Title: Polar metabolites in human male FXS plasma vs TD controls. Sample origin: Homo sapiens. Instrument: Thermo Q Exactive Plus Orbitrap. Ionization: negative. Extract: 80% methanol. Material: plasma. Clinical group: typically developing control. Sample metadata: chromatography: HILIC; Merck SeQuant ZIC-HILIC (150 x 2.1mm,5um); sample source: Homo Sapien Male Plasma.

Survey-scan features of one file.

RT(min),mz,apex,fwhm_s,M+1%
2.43,154.086,1.6e5,13,-
2.43,303.669,1.4e5,5,-
2.43,138.055,1.3e5,26,-
2.43,525.271,1.1e5,6,39
2.43,302.661,1.1e5,3,-
2.43,489.271,9.9e4,6,-
2.43,130.050,9.2e4,10,-
2.43,417.213,9.2e4,7,-
2.43,199.097,8.8e4,10,-
2.43,313.202,8.3e4,4,-
2.43,315.181,6.7e4,6,-
2.44,378.242,5.3e5,6,21
2.44,511.291,3.1e5,6,29
2.44,376.226,2.2e5,6,20
2.44,627.376,1.9e5,6,36
2.44,447.276,1.3e5,5,31
2.44,624.339,1.0e5,6,-
2.44,608.345,9.7e4,6,-
2.44,599.252,8.0e4,9,-
2.44,229.062,7.7e4,10,-
2.44,526.214,7.5e4,6,46
2.46,539.250,3.2e5,6,30
2.46,226.891,1.5e5,10,-
2.46,443.156,1.1e5,4,-
2.46,155.070,9.1e4,10,-
2.46,269.176,9.0e4,6,-
2.46,255.160,9.0e4,11,-
2.46,261.134,8.7e4,7,-
2.46,350.210,7.8e4,6,-
2.46,128.071,7.5e4,7,-
2.48,133.040,3.7e5,17,-
2.48,200.094,3.6e5,10,-
2.48,89.013,2.6e5,10,-
2.48,156.056,2.6e5,10,-
2.48,218.996,2.2e5,11,-
2.48,204.088,2.1e5,9,-
2.48,146.024,1.9e5,62,-
2.48,199.073,1.6e5,9,-
2.48,147.030,1.5e5,7,-
2.48,108.044,1.5e5,236,-
2.48,147.055,1.4e5,9,-
2.48,197.082,1.2e5,19,-
2.48,217.072,1.0e5,19,-
2.48,253.121,7.7e4,6,-
2.48,212.057,7.6e4,9,-
2.48,207.088,7.1e4,6,-
2.48,234.099,6.7e4,4,-
2.48,270.111,6.5e4,3,-
2.50,122.897,7.5e5,11,-
2.50,144.056,6.2e5,21,-
2.50,137.023,5.6e5,16,-
2.50,146.035,4.6e5,10,-
2.50,222.897,4.3e5,10,-
2.50,224.894,4.0e5,11,-
2.50,212.094,2.7e5,21,-
2.50,173.990,2.3e5,11,-
2.50,191.093,2.3e5,9,-
2.50,166.887,2.1e5,10,-
2.50,151.061,1.7e5,9,-
2.50,176.082,1.6e5,9,-
2.50,180.077,1.2e5,11,-
2.50,187.097,1.1e5,44,-
2.50,118.898,9.9e4,7,-
2.50,149.082,8.3e4,6,-
2.50,241.120,8.0e4,43,-
2.50,115.014,7.9e4,6,-
2.53,107.037,2.1e5,9,-
2.53,206.996,1.3e5,14,-
2.53,188.002,1.2e5,13,-
2.53,266.090,1.2e5,17,-
2.53,139.014,8.1e4,7,-
2.53,90.970,8.0e4,24,-
2.53,130.013,7.0e4,10,-
2.55,173.082,5.8e5,10,-
2.55,174.066,2.7e5,21,-
2.55,142.040,1.7e5,20,-
2.55,119.043,1.2e5,6,-
2.55,115.050,1.1e5,6,-
2.55,168.041,9.4e4,6,-
2.55,153.066,9.3e4,11,-
2.55,144.066,8.7e4,11,-
2.55,140.071,7.9e4,9,-
2.55,117.054,7.5e4,7,-
2.57,94.992,1.3e5,62,-
2.57,247.929,1.1e5,18,-
2.57,94.976,7.2e4,6,-
2.57,192.066,6.7e4,6,-
2.60,101.023,6.0e5,77,-
2.60,169.097,4.0e5,169,-
2.60,341.109,2.9e5,53,-
2.60,171.011,1.7e5,14,-
2.62,151.039,2.0e5,27,-
2.62,212.002,1.0e5,9,-
2.62,249.926,9.8e4,20,-
2.62,189.982,9.6e4,10,-
2.62,149.993,9.2e4,14,-
2.65,266.018,6.7e5,14,24
2.65,196.062,2.5e5,9,-
2.65,155.035,1.8e5,11,-
2.65,189.041,1.2e5,10,-
2.65,172.051,1.2e5,10,-
2.65,115.029,1.0e5,9,-
2.65,267.015,1.0e5,6,-
2.65,220.101,7.5e4,16,-
2.65,164.034,7.1e4,9,-
2.67,108.019,7.9e5,6,-
2.67,99.019,7.7e5,6,-
2.67,175.062,7.3e5,11,-
2.67,162.066,6.6e5,11,-
2.67,172.062,5.8e5,10,-
2.67,198.078,5.6e5,13,-
2.67,173.046,5.2e5,21,-
2.67,138.066,5.1e5,13,-
2.67,202.073,4.7e5,11,-
2.67,76.003,4.6e5,4,-
2.67,160.051,4.4e5,13,-
2.67,187.062,4.4e5,13,-
2.67,213.089,4.4e5,11,-
2.67,108.038,4.2e5,11,-
2.67,108.055,4.0e5,10,-
2.67,190.073,3.9e5,20,-
2.67,134.071,3.7e5,6,-
2.67,152.045,3.6e5,6,-
2.67,116.024,3.4e5,11,-
2.67,158.046,3.4e5,10,-
2.67,135.066,3.2e5,11,-
2.67,150.030,3.2e5,6,-
2.67,123.019,3.2e5,13,-
2.67,94.003,3.2e5,6,-
2.67,185.082,3.1e5,23,-
2.67,138.030,3.1e5,6,-
2.67,94.029,3.0e5,309,-
2.67,160.062,2.8e5,7,-
2.67,162.078,2.7e5,13,-
2.67,120.019,2.7e5,10,-
2.67,188.057,2.7e5,6,-
2.67,110.043,2.4e5,6,-
2.67,147.030,2.3e5,6,-
2.67,200.057,2.1e5,13,-
2.67,140.045,2.1e5,6,-
2.67,191.057,2.1e5,11,-
2.67,137.046,2.0e5,4,-
2.67,97.003,2.0e5,6,-
2.67,169.051,2.0e5,16,-
2.67,188.093,1.9e5,11,-
2.67,98.035,1.9e5,6,-
2.67,229.084,1.8e5,4,-
2.67,211.073,1.8e5,7,-
2.67,104.024,1.7e5,6,-
2.67,158.035,1.7e5,24,-
2.67,176.082,1.6e5,10,-
2.67,84.019,1.6e5,4,-
2.67,118.003,1.5e5,20,-
2.67,115.050,1.5e5,13,-
2.67,122.071,1.5e5,14,-
2.67,117.045,1.4e5,7,-
2.67,141.066,1.4e5,27,-
2.67,170.046,1.4e5,7,-
2.67,94.040,1.3e5,4,-
2.67,224.094,1.3e5,23,-
2.67,201.089,1.3e5,4,-
2.67,121.003,1.2e5,56,-
2.67,155.045,1.2e5,10,-
2.67,149.035,1.2e5,37,-
2.67,233.067,1.2e5,22,-
2.67,180.077,1.1e5,14,-
2.67,218.068,1.1e5,16,-
2.67,96.044,1.1e5,37,-
2.67,119.043,1.0e5,6,-
2.67,162.041,1.0e5,11,-
2.67,226.084,8.9e4,4,-
2.67,111.044,8.2e4,32,-
2.67,231.088,7.4e4,7,-
2.67,231.100,7.2e4,4,-
2.67,278.116,7.2e4,85,-
2.67,181.051,7.1e4,7,-
2.69,131.070,2.7e5,29,-
2.69,165.055,2.2e5,20,-
2.69,137.071,9.9e4,14,-
2.69,127.075,8.7e4,46,-
2.69,294.179,7.9e4,161,-
2.69,343.064,6.9e4,33,-
2.72,74.989,5.8e5,17,-
2.72,93.000,2.4e5,17,-
2.72,95.013,9.7e4,99,-
2.74,92.020,1.9e5,14,-
2.74,93.018,1.1e5,16,-
2.74,127.039,8.0e4,43,-
2.74,181.991,6.9e4,11,-
2.74,311.666,6.6e4,45,-
2.77,173.986,4.9e5,11,-
2.77,89.036,1.0e5,52,-
2.77,103.998,7.5e4,14,-
2.79,116.042,1.0e5,20,-
2.79,846.587,8.9e4,13,-
2.79,140.071,7.8e4,27,-
2.79,154.983,7.1e4,9,-
2.81,226.018,1.9e5,10,7
2.81,98.954,9.4e4,6,-
2.81,247.028,6.4e4,13,-
2.84,195.052,9.7e4,20,-
2.84,156.066,7.3e4,11,-
2.86,131.035,8.1e5,9,-
2.86,179.057,7.5e5,20,10
2.86,189.985,1.2e5,7,-
2.86,103.002,8.9e4,11,-
2.86,197.092,7.9e4,6,-
2.89,217.017,5.7e5,13,-
2.89,253.072,7.9e4,26,-
2.91,98.948,2.9e5,7,-
2.91,209.045,8.8e4,30,-
2.91,155.045,7.4e4,13,-
2.91,154.061,7.1e4,10,-
2.93,143.070,9.3e4,73,-
2.93,84.027,9.2e4,14,-
2.93,100.945,8.6e4,6,-
2.93,90.026,8.1e4,16,-
2.93,94.037,7.1e4,6,-
2.96,97.065,1.3e5,26,-
2.96,148.039,1.2e5,19,-
2.98,101.060,3.9e5,52,-
2.98,235.121,2.2e5,172,-
3.01,116.927,7.8e5,50,-
3.01,107.036,1.5e5,7,-
3.01,147.030,1.3e5,12,-
3.01,172.070,1.2e5,34,-
3.01,98.035,1.2e5,12,-
3.01,151.061,1.1e5,12,-
3.01,117.045,1.0e5,10,-
3.01,352.016,1.0e5,24,-
3.01,117.927,1.0e5,59,-
3.01,108.032,9.8e4,12,-
3.01,94.040,9.2e4,14,-
3.01,144.019,9.1e4,12,-
3.01,218.068,8.9e4,12,-
3.01,93.044,7.6e4,17,-
3.01,141.029,7.6e4,6,-
3.01,149.054,7.4e4,14,-
3.01,149.071,7.2e4,7,-
3.01,180.041,6.5e4,6,-
3.01,139.014,6.5e4,6,-
3.03,263.104,8.2e5,34,14
3.03,190.054,1.0e5,19,-
3.03,154.983,8.1e4,17,-
3.03,90.026,7.1e4,23,-
3.03,313.165,6.9e4,115,-
3.03,167.045,6.5e4,7,-
3.05,192.981,5.1e5,12,-
3.05,188.034,1.2e5,23,-
3.05,144.044,1.0e5,17,-
3.05,162.902,8.2e4,7,-
3.08,194.905,7.9e5,122,-
3.08,116.906,8.8e4,7,-
3.08,165.018,7.0e4,7,-
3.10,145.061,8.1e4,20,-
3.10,84.019,6.5e4,10,-
3.12,79.956,6.3e5,14,-
3.12,206.046,9.1e4,29,-
3.12,236.105,7.8e4,165,-
3.12,150.041,7.5e4,34,-
3.15,130.065,1.6e5,16,-
3.15,308.978,1.3e5,12,-
3.15,386.955,1.3e5,14,-
3.15,94.976,7.0e4,7,-
3.15,228.009,6.9e4,14,-
3.15,187.073,6.7e4,13,-
3.17,84.027,8.3e4,6,-
3.17,156.066,8.0e4,24,-
3.17,149.993,6.8e4,30,-
3.17,119.043,6.5e4,14,-
3.20,147.030,1.1e5,9,-
3.20,212.057,8.3e4,36,-
3.20,155.107,7.8e4,6,-
3.20,132.867,7.2e4,24,-
3.20,123.030,6.7e4,7,-
3.20,135.038,6.6e4,6,-
3.22,204.981,6.1e5,13,-
3.22,86.939,4.3e5,13,-
3.22,108.032,1.0e5,17,-
3.22,201.089,1.0e5,32,-
3.22,166.050,9.0e4,55,-
3.22,100.998,8.2e4,27,-
3.22,174.041,7.3e4,11,-
3.27,188.002,4.4e5,10,-
3.27,218.068,8.0e4,14,-
3.27,150.055,6.6e4,32,-
3.29,188.071,7.0e5,16,-
3.29,149.986,1.4e5,17,-
3.29,541.266,1.3e5,35,34
3.29,233.012,1.3e5,11,-
3.29,111.044,7.8e4,17,-
3.29,134.972,7.1e4,13,-
3.29,152.985,6.9e4,6,-
3.29,155.045,6.8e4,11,-
3.32,186.113,1.1e5,23,-
3.32,172.990,9.1e4,11,-
3.32,90.970,8.1e4,33,-
3.32,260.007,3.2e5,13,-
3.34,94.982,7.3e4,9,-
3.34,164.034,7.1e4,24,-
3.34,124.990,6.4e4,6,-
3.34,439.071,7.2e4,14,22
3.36,202.050,2.4e5,26,-
3.36,238.108,1.8e5,101,-
3.36,121.003,1.1e5,30,-
3.39,151.050,5.5e5,19,-
3.39,176.038,2.9e5,20,-
3.39,126.055,1.0e5,144,-
3.41,199.018,1.1e5,14,-
3.41,125.071,8.6e4,7,-
3.41,199.081,7.8e4,6,-
3.41,238.073,6.8e4,6,-
3.41,238.084,6.7e4,12,-
3.41,168.077,6.6e4,6,-
3.44,110.035,7.0e5,17,-
3.44,149.046,5.2e5,17,-
3.44,189.078,5.1e5,30,-
3.44,183.066,4.3e5,14,-
3.44,96.055,3.9e5,17,-
3.44,210.078,3.8e5,53,-
3.44,111.055,3.6e5,17,-
3.44,158.046,3.5e5,14,-
3.44,97.039,3.5e5,10,-
3.44,184.062,3.5e5,29,-
3.44,190.073,3.4e5,17,-
3.44,134.071,3.4e5,16,-
3.44,164.046,3.4e5,19,-
3.44,94.003,3.4e5,14,-
3.44,161.082,3.0e5,16,-
3.44,135.055,2.8e5,30,-
3.44,200.093,2.7e5,30,-
3.44,160.062,2.7e5,9,-
3.44,156.056,2.7e5,14,-
3.44,165.077,2.5e5,17,-
3.44,120.019,2.5e5,17,-
3.44,132.019,2.4e5,29,-
3.44,191.057,2.3e5,29,-
3.44,203.093,2.2e5,27,-
3.44,147.030,2.2e5,14,-
3.44,178.061,2.1e5,29,-
3.44,115.014,1.8e5,17,-
3.44,155.035,1.8e5,30,-
3.44,104.024,1.8e5,14,-
3.44,140.045,1.8e5,17,-
3.44,97.003,1.8e5,16,-
3.44,135.019,1.7e5,30,-
3.44,205.072,1.7e5,27,-
3.44,137.046,1.6e5,14,-
3.44,142.040,1.6e5,33,-
3.44,98.035,1.5e5,19,-
3.44,94.040,1.5e5,9,-
3.44,176.046,1.5e5,17,-
3.44,176.082,1.5e5,53,-
3.44,79.029,1.4e5,16,-
3.44,172.070,1.4e5,13,-
3.44,182.046,1.4e5,30,-
3.44,227.104,1.4e5,35,-
3.44,117.045,1.3e5,9,-
3.44,149.035,1.3e5,105,-
3.44,84.019,1.2e5,14,-
3.44,158.054,1.2e5,29,-
3.44,218.104,1.2e5,27,-
3.44,201.089,1.2e5,9,-
3.44,152.034,1.2e5,114,-
3.44,172.051,1.1e5,23,-
3.44,137.071,1.0e5,29,-
3.44,95.060,9.9e4,12,-
3.44,154.061,9.6e4,26,-
3.44,149.071,9.4e4,26,-
3.44,162.041,9.3e4,69,-
3.44,168.049,9.2e4,95,-
3.44,115.029,9.1e4,30,-
3.44,189.041,8.7e4,26,-
3.44,220.084,8.7e4,7,-
3.44,197.057,8.6e4,10,-
3.44,192.077,8.6e4,12,-
3.44,106.048,8.4e4,6,-
3.44,194.056,8.3e4,24,-
3.44,197.083,8.2e4,17,-
3.44,215.057,7.8e4,20,-
3.44,189.089,7.2e4,9,-
3.44,155.045,7.0e4,14,-
3.44,195.052,6.5e4,13,-
3.44,119.048,6.5e4,6,-
3.46,116.927,7.0e5,110,-
3.46,119.060,2.6e5,16,-
3.46,148.062,1.7e5,27,-
3.46,162.030,1.6e5,40,-
3.46,115.050,1.6e5,17,-
3.46,239.092,1.3e5,30,-
3.46,144.066,1.2e5,60,-
3.46,220.976,9.0e4,11,-
3.46,190.061,7.7e4,36,-
3.46,216.052,7.2e4,9,-
3.48,228.052,6.6e4,6,-
3.48,105.018,6.5e4,9,-
3.51,149.993,7.1e4,10,-
3.53,312.172,2.0e5,118,-
3.53,74.989,6.6e4,7,-
3.56,213.012,1.0e5,14,-
